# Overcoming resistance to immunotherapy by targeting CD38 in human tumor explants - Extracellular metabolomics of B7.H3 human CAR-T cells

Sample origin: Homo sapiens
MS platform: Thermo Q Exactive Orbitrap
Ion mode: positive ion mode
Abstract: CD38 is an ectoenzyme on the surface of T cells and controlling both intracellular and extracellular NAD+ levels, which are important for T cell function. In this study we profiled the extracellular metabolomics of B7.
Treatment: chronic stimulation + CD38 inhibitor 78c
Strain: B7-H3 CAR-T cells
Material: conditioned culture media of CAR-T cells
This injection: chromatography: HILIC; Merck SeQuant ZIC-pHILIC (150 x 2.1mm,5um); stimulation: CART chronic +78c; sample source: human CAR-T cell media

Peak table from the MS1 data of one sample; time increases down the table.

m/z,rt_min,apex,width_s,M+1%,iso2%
406.776,18.21,4.0e5,14,-,-
216.868,18.23,2.0e6,15,-,-
338.806,18.23,1.6e6,13,-,-
96.928,18.23,9.5e5,9,-,-
300.811,18.23,5.9e5,14,-,-
466.779,18.23,5.0e5,12,-,-
526.717,18.23,3.9e5,14,-,-
340.804,18.23,3.9e5,15,-,-
178.873,18.25,2.7e6,15,-,-
298.813,18.25,2.2e6,14,-,-
260.857,18.25,4.2e5,12,-,-
218.866,18.25,4.2e5,17,-,-
160.896,18.27,4.2e5,12,-,-
420.752,18.27,3.8e5,15,-,-
460.745,18.27,3.3e5,15,-,-
354.780,18.29,3.3e5,13,-,-
250.051,18.35,2.7e6,37,7,9
210.089,18.37,4.6e5,33,-,-
360.170,18.49,1.1e6,29,33,-
544.247,18.49,4.3e5,48,-,-
194.118,18.49,3.2e5,23,-,-
171.113,18.65,2.5e6,31,-,-
132.077,18.67,3.3e5,5,-,-
396.849,18.71,3.3e5,20,-,-
274.910,18.77,9.3e5,34,-,-
83.060,18.79,2.6e6,5,4,-
168.946,18.79,1.3e6,6,-,-
234.918,18.79,1.2e6,34,-,-
88.076,18.79,1.1e6,88,5,-
74.097,18.79,1.1e6,14,-,-
81.045,18.79,3.4e5,13,-,-
74.060,18.79,3.3e5,89,-,-
340.882,18.83,4.3e5,34,-,-
147.076,19.01,3.3e5,13,-,-
290.123,19.03,3.0e6,90,-,-
228.196,19.05,4.8e5,101,-,-
130.159,19.07,2.2e6,66,-,-
116.071,19.07,4.1e5,61,-,-
600.284,19.13,8.1e5,12,-,-
263.146,19.15,2.7e6,18,8,-
123.040,19.15,1.6e6,18,13,15
344.146,19.15,1.1e6,12,-,-
164.067,19.15,5.7e5,95,-,-
186.944,19.15,3.7e5,17,-,-
141.051,19.15,3.3e5,11,-,-
83.060,19.23,1.7e6,18,-,-
685.282,19.27,1.6e6,13,28,8
448.689,19.27,6.4e5,18,35,-
291.127,19.27,4.3e5,86,-,-
510.198,19.29,4.1e5,13,21,-
171.149,19.29,3.3e5,87,-,-
234.077,19.31,2.1e6,25,8,-
130.159,19.31,1.8e6,13,-,-
406.189,19.31,3.6e5,11,42,-
176.092,19.35,1.2e6,62,8,-
194.118,19.35,3.4e5,24,-,-
176.122,19.37,5.3e5,47,-,-
124.087,19.41,1.1e6,5,-,-
202.217,19.53,8.2e5,118,-,-
187.225,19.53,5.7e5,119,-,-
168.138,19.53,5.0e5,103,-,-
222.108,19.55,1.7e6,19,8,-
156.077,19.59,1.3e6,48,-,-
214.091,19.61,7.6e5,61,9,-
194.085,19.61,6.1e5,61,-,-
241.155,19.61,3.4e5,36,-,-
158.093,19.61,3.4e5,36,-,-
391.284,19.75,1.1e6,36,30,-
172.133,19.77,2.4e6,49,-,-
104.071,19.79,1.1e6,16,-,-
126.055,19.79,6.9e5,119,-,-
116.071,19.79,4.8e5,49,-,-
132.066,19.79,4.8e5,112,-,-
171.113,19.81,3.4e6,77,-,-
149.023,19.81,6.3e5,36,-,-
143.040,19.83,1.7e6,36,-,-
337.172,19.85,3.6e5,36,15,-
301.147,19.87,5.0e5,36,-,-
300.645,19.95,2.3e6,36,-,-
130.159,19.95,2.1e6,36,8,-
114.091,19.95,1.8e6,36,8,-
239.139,19.95,1.7e6,36,-,-
377.664,19.95,1.1e6,18,32,-
272.113,19.95,6.8e5,36,-,-
152.047,19.95,6.7e5,49,-,-
202.180,19.95,5.3e5,113,-,-
119.040,19.95,5.3e5,36,-,-
158.154,19.95,5.1e5,111,-,-
190.108,19.95,4.8e5,49,-,-
197.017,19.95,4.7e5,36,-,-
125.071,19.95,4.7e5,115,-,-
109.101,19.95,4.6e5,36,-,-
128.107,19.95,3.8e5,105,-,-
130.098,19.95,3.4e5,128,-,-
